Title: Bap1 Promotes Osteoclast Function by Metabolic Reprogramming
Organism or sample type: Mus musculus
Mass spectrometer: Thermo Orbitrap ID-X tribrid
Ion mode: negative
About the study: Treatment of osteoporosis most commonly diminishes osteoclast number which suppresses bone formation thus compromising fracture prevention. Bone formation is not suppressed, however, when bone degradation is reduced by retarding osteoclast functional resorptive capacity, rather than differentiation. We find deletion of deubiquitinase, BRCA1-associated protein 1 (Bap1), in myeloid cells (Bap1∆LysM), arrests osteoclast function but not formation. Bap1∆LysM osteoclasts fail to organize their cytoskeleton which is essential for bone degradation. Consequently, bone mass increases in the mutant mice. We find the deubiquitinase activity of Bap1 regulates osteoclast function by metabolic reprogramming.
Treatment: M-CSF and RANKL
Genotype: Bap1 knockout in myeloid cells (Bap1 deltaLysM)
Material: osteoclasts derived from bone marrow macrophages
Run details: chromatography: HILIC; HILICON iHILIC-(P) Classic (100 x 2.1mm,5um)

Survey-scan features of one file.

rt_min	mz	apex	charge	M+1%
10.57	548.868	4.0e3	-	-
10.57	146.025	3.8e3	-	-
10.57	130.041	2.7e3	-	-
10.57	280.236	1.4e3	-	-
10.57	326.845	1.3e3	-	-
10.57	122.907	1.2e3	-	-
10.60	130.087	1.4e4	-	-
10.67	547.017	3.1e3	-	-
10.70	178.060	7.1e3	-	-
10.70	195.086	6.4e3	-	-
10.70	371.050	6.4e3	-	-
10.70	156.078	4.8e3	-	-
10.70	525.034	2.8e3	-	-
10.70	523.181	1.3e3	-	-
10.70	722.982	1.3e3	-	-
10.70	154.026	1.2e3	-	-
10.73	91.040	1.3e4	-	-
10.73	82.041	9.3e3	-	-
10.73	525.031	3.2e3	-	-
10.73	136.077	3.0e3	-	-
10.73	393.032	2.8e3	-	-
10.73	174.101	2.5e3	-	-
10.73	568.997	2.0e3	-	-
10.73	590.979	1.3e3	-	-
10.76	318.858	1.1e4	-	-
10.76	105.936	7.1e3	-	-
10.76	114.020	5.7e3	-	-
10.76	96.977	5.2e3	-	-
10.76	158.925	4.9e3	-	-
10.76	93.019	3.6e3	-	-
10.76	132.020	2.2e3	-	-
10.76	235.079	1.4e3	-	-
10.80	108.020	1.3e3	-	-
10.80	104.035	1.2e3	-	-
10.83	121.041	1.6e4	-	-
10.83	100.040	7.2e3	-	-
10.83	526.887	3.3e3	-	-
10.83	123.045	1.2e3	-	-
10.86	123.902	1.8e4	-	-
10.86	68.014	4.8e3	-	-
